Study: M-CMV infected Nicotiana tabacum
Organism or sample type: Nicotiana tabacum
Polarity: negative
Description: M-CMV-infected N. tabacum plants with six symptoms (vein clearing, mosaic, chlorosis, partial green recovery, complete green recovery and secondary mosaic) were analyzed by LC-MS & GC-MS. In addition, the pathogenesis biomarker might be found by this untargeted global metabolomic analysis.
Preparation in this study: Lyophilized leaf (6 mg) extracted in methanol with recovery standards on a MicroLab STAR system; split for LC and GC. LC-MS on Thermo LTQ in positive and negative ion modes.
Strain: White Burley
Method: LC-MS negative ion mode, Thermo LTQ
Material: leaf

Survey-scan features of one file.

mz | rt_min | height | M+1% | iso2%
228.2 | 0.22 | 8.3e2 | - | -
96.1 | 0.25 | 9.9e2 | - | -
111.0 | 0.35 | 7.4e2 | - | -
82.5 | 0.38 | 8.3e2 | - | -
96.0 | 0.45 | 7.0e2 | - | -
144.1 | 0.50 | 1.6e3 | - | -
638.3 | 0.56 | 2.4e3 | 18 | 8
427.2 | 0.56 | 1.5e3 | - | -
246.0 | 0.56 | 1.3e3 | - | -
217.0 | 0.58 | 1.6e3 | - | -
159.0 | 0.58 | 6.1e3 | - | -
620.2 | 0.58 | 2.7e3 | - | -
221.1 | 0.58 | 2.3e3 | - | -
261.1 | 0.59 | 2.6e3 | - | -
505.4 | 0.59 | 1.5e3 | - | -
300.0 | 0.60 | 5.2e3 | - | -
407.2 | 0.60 | 2.3e3 | - | -
552.4 | 0.60 | 1.3e3 | - | -
188.1 | 0.61 | 4.2e3 | - | -
130.3 | 0.61 | 2.6e3 | - | -
119.1 | 0.61 | 6.2e3 | - | -
303.0 | 0.62 | 6.4e3 | - | -
304.0 | 0.62 | 6.4e3 | - | -
436.1 | 0.62 | 6.3e3 | - | -
289.0 | 0.62 | 6.1e3 | - | -
201.1 | 0.62 | 6.0e3 | - | -
400.9 | 0.62 | 6.0e3 | - | -
278.0 | 0.62 | 6.0e3 | - | -
309.0 | 0.62 | 5.8e3 | - | -
575.8 | 0.62 | 5.7e3 | - | -
506.9 | 0.62 | 5.7e3 | - | -
710.9 | 0.62 | 5.6e3 | - | -
447.9 | 0.62 | 5.6e3 | - | -
324.0 | 0.62 | 5.5e3 | - | -
462.0 | 0.62 | 5.5e3 | - | -
404.9 | 0.62 | 5.4e3 | - | -
447.2 | 0.62 | 5.2e3 | - | -
764.5 | 0.62 | 4.7e3 | - | -
350.1 | 0.62 | 4.0e3 | - | -
218.1 | 0.62 | 3.9e3 | - | -
280.0 | 0.62 | 3.8e3 | - | -
823.0 | 0.62 | 3.5e3 | - | -
652.8 | 0.63 | 6.5e3 | - | -
352.1 | 0.63 | 6.5e3 | - | -
644.7 | 0.63 | 6.4e3 | - | -
588.5 | 0.63 | 6.4e3 | - | -
256.0 | 0.63 | 6.4e3 | - | -
345.9 | 0.63 | 6.3e3 | - | -
419.0 | 0.63 | 6.3e3 | - | -
551.9 | 0.63 | 6.3e3 | 54 | -
676.9 | 0.63 | 6.2e3 | - | -
532.1 | 0.63 | 6.0e3 | - | -
510.1 | 0.63 | 6.0e3 | - | -
620.8 | 0.63 | 5.9e3 | - | -
480.9 | 0.63 | 5.9e3 | - | -
258.0 | 0.63 | 5.8e3 | - | -
524.9 | 0.63 | 5.8e3 | - | -
647.0 | 0.63 | 5.8e3 | - | -
803.6 | 0.63 | 5.7e3 | - | -
344.1 | 0.63 | 5.7e3 | - | -
572.1 | 0.63 | 5.7e3 | - | -
359.0 | 0.63 | 5.6e3 | - | -
520.8 | 0.63 | 5.5e3 | - | -
416.1 | 0.63 | 5.5e3 | - | -
341.9 | 0.63 | 5.3e3 | - | -
214.0 | 0.63 | 5.3e3 | - | -
292.0 | 0.63 | 5.3e3 | - | -
442.0 | 0.63 | 5.3e3 | - | -
514.0 | 0.63 | 5.3e3 | - | -
604.0 | 0.63 | 5.2e3 | - | -
323.0 | 0.63 | 5.2e3 | - | -
586.0 | 0.63 | 5.2e3 | - | -
276.1 | 0.63 | 5.2e3 | - | -
450.9 | 0.63 | 5.1e3 | - | -
473.3 | 0.63 | 5.1e3 | - | -
776.8 | 0.63 | 5.1e3 | - | -
621.7 | 0.63 | 5.1e3 | - | -
427.9 | 0.63 | 5.1e3 | - | -
289.9 | 0.63 | 5.0e3 | - | -
450.0 | 0.63 | 5.0e3 | - | -
380.9 | 0.63 | 5.0e3 | - | -
422.1 | 0.63 | 5.0e3 | - | -
384.9 | 0.63 | 5.0e3 | - | -
339.0 | 0.63 | 4.9e3 | - | -
503.9 | 0.63 | 4.9e3 | - | -
578.0 | 0.63 | 4.9e3 | - | -
386.0 | 0.63 | 4.9e3 | - | -
606.0 | 0.63 | 4.8e3 | - | -
358.0 | 0.63 | 4.8e3 | - | -
576.9 | 0.63 | 4.7e3 | - | -
477.9 | 0.63 | 4.6e3 | - | -
599.1 | 0.63 | 4.6e3 | - | -
402.9 | 0.63 | 4.6e3 | - | -
398.0 | 0.63 | 4.6e3 | - | -
533.9 | 0.63 | 4.5e3 | - | -
483.0 | 0.63 | 4.5e3 | - | -
780.5 | 0.63 | 4.4e3 | - | -
454.9 | 0.63 | 4.4e3 | - | -
471.0 | 0.63 | 4.4e3 | - | -
375.9 | 0.63 | 4.3e3 | - | -
375.0 | 0.63 | 4.3e3 | - | -
585.1 | 0.63 | 4.3e3 | - | -
559.0 | 0.63 | 4.3e3 | - | -
587.0 | 0.63 | 4.2e3 | - | -
378.7 | 0.63 | 4.2e3 | - | -
476.0 | 0.63 | 4.1e3 | - | -
703.0 | 0.63 | 4.0e3 | - | -
504.9 | 0.63 | 4.0e3 | - | -
476.9 | 0.63 | 4.0e3 | - | -
322.1 | 0.63 | 3.8e3 | - | -
822.0 | 0.63 | 3.8e3 | - | -
521.8 | 0.63 | 3.6e3 | - | -
294.0 | 0.63 | 3.5e3 | - | -
295.1 | 0.63 | 3.2e3 | - | -
420.0 | 0.63 | 3.2e3 | - | -
769.6 | 0.63 | 6.2e3 | - | -
654.8 | 0.63 | 6.0e3 | 60 | -
448.9 | 0.63 | 5.7e3 | - | -
738.9 | 0.63 | 5.7e3 | 74 | -
312.9 | 0.63 | 5.5e3 | - | -
310.0 | 0.63 | 5.0e3 | - | -
761.5 | 0.63 | 5.0e3 | - | -
799.7 | 0.63 | 4.9e3 | - | -
474.0 | 0.63 | 4.8e3 | - | -
804.9 | 0.63 | 4.7e3 | - | -
640.8 | 0.63 | 4.7e3 | - | -
790.8 | 0.63 | 4.7e3 | - | -
682.8 | 0.63 | 4.5e3 | - | -
713.9 | 0.63 | 4.5e3 | - | -
495.0 | 0.63 | 4.4e3 | - | -
591.1 | 0.63 | 4.3e3 | - | -
765.7 | 0.63 | 4.3e3 | - | -
619.9 | 0.63 | 4.3e3 | - | -
879.2 | 0.63 | 4.3e3 | - | -
829.8 | 0.63 | 4.3e3 | - | -
751.7 | 0.63 | 4.2e3 | - | -
706.6 | 0.63 | 4.1e3 | - | -
327.1 | 0.63 | 4.1e3 | - | -
345.2 | 0.63 | 4.1e3 | - | -
495.9 | 0.63 | 4.0e3 | - | -
784.9 | 0.63 | 3.9e3 | - | -
687.0 | 0.63 | 3.9e3 | - | -
494.0 | 0.63 | 3.8e3 | - | -
605.1 | 0.63 | 3.8e3 | - | -
795.9 | 0.63 | 3.8e3 | - | -
637.9 | 0.63 | 3.7e3 | - | -
696.9 | 0.63 | 3.6e3 | - | -
867.1 | 0.63 | 3.4e3 | - | -
959.4 | 0.63 | 3.2e3 | - | -
727.1 | 0.63 | 3.0e3 | - | -
716.0 | 0.64 | 6.5e3 | - | -
539.0 | 0.64 | 6.0e3 | - | -
642.7 | 0.64 | 5.9e3 | - | -
507.8 | 0.64 | 5.7e3 | - | -
700.7 | 0.64 | 5.3e3 | - | -
282.1 | 0.64 | 4.6e3 | - | -
639.1 | 0.64 | 4.6e3 | - | -
200.0 | 0.64 | 4.5e3 | - | -
744.9 | 0.64 | 4.4e3 | - | -
648.8 | 0.64 | 4.3e3 | - | -
925.8 | 0.64 | 4.2e3 | - | -
836.9 | 0.64 | 3.6e3 | - | -
336.0 | 0.64 | 3.6e3 | - | -
684.0 | 0.64 | 3.5e3 | - | -
788.6 | 0.64 | 3.4e3 | - | -
882.1 | 0.64 | 3.2e3 | - | -
861.8 | 0.64 | 3.2e3 | - | -
709.7 | 0.64 | 2.7e3 | - | -
730.6 | 0.64 | 2.6e3 | - | -
724.9 | 0.64 | 2.4e3 | - | -
871.6 | 0.65 | 5.6e3 | - | -
433.9 | 0.65 | 4.9e3 | - | -
837.8 | 0.65 | 4.7e3 | - | -
752.7 | 0.65 | 4.6e3 | - | -
670.6 | 0.65 | 4.0e3 | - | -
698.8 | 0.65 | 3.9e3 | - | -
807.6 | 0.65 | 3.9e3 | - | -
942.5 | 0.65 | 3.9e3 | - | -
945.8 | 0.65 | 3.8e3 | - | -
540.8 | 0.65 | 3.5e3 | - | -
997.5 | 0.65 | 3.4e3 | - | -
889.9 | 0.65 | 3.2e3 | - | -
839.7 | 0.65 | 3.2e3 | - | -
721.1 | 0.65 | 3.1e3 | - | -
649.9 | 0.66 | 6.1e3 | 54 | -
813.4 | 0.66 | 5.9e3 | - | -
846.9 | 0.66 | 5.8e3 | - | -
954.6 | 0.66 | 5.4e3 | - | -
951.6 | 0.66 | 5.3e3 | - | -
831.7 | 0.66 | 4.9e3 | - | -
698.0 | 0.66 | 4.7e3 | - | -
634.0 | 0.66 | 4.5e3 | - | -
988.9 | 0.66 | 4.4e3 | - | -
888.3 | 0.66 | 4.3e3 | - | -
651.8 | 0.66 | 4.3e3 | 59 | -
920.9 | 0.66 | 4.2e3 | - | -
998.6 | 0.66 | 4.2e3 | - | -
726.0 | 0.66 | 4.0e3 | - | -
754.9 | 0.66 | 4.0e3 | - | -
982.0 | 0.66 | 3.9e3 | - | -
